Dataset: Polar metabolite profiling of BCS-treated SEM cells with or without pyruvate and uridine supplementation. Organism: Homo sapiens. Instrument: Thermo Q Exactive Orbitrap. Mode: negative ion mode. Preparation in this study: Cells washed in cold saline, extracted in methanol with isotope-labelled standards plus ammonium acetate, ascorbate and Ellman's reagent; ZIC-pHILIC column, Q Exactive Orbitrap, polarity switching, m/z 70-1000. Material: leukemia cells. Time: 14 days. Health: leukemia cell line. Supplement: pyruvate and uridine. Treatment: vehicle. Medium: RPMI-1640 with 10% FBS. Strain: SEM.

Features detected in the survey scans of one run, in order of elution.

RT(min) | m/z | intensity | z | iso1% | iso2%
18.12 | 73.727 | 8.9e4 | - | - | -
18.12 | 272.958 | 7.2e4 | - | - | -
18.12 | 97.526 | 7.2e4 | - | - | -
18.12 | 458.909 | 7.2e4 | - | - | -
18.14 | 522.863 | 6.8e5 | - | - | -
18.14 | 697.109 | 8.5e4 | - | - | -
18.15 | 296.908 | 9.3e5 | - | - | -
18.15 | 402.872 | 9.1e5 | - | - | -
18.15 | 719.767 | 7.0e5 | 1 | 27 | -
18.15 | 402.884 | 5.2e5 | - | - | -
18.15 | 754.422 | 2.4e5 | - | - | -
18.15 | 122.972 | 2.3e5 | - | - | -
18.15 | 350.929 | 1.4e5 | - | - | -
18.15 | 369.386 | 1.4e5 | - | - | -
18.15 | 984.178 | 1.4e5 | - | - | -
18.15 | 699.776 | 1.3e5 | - | - | -
18.15 | 122.931 | 1.1e5 | - | - | -
18.15 | 129.056 | 1.0e5 | - | - | -
18.15 | 500.815 | 9.9e4 | - | - | -
18.15 | 378.886 | 9.5e4 | - | - | -
18.15 | 120.972 | 6.9e4 | - | - | -
18.15 | 418.904 | 6.8e4 | - | - | -
18.17 | 684.112 | 9.9e4 | - | - | -
18.17 | 878.214 | 4.2e5 | - | - | -
18.17 | 696.774 | 2.8e5 | - | - | -
18.17 | 167.961 | 2.6e5 | - | - | -
18.17 | 237.932 | 1.9e5 | - | - | -
18.17 | 388.887 | 1.6e5 | - | - | -
18.17 | 483.874 | 1.3e5 | - | - | -
18.17 | 123.004 | 1.3e5 | - | - | -
18.17 | 752.759 | 1.2e5 | - | - | -
18.17 | 136.983 | 1.1e5 | - | - | -
18.17 | 85.752 | 9.4e4 | - | - | -
18.20 | 228.922 | 4.3e5 | - | - | -
18.20 | 182.989 | 2.8e5 | - | - | -
18.20 | 122.963 | 2.4e5 | - | - | -
18.20 | 220.918 | 1.7e5 | - | - | -
18.20 | 873.716 | 1.5e5 | - | - | -
18.20 | 694.804 | 1.3e5 | - | - | -
18.20 | 257.922 | 1.2e5 | - | - | -
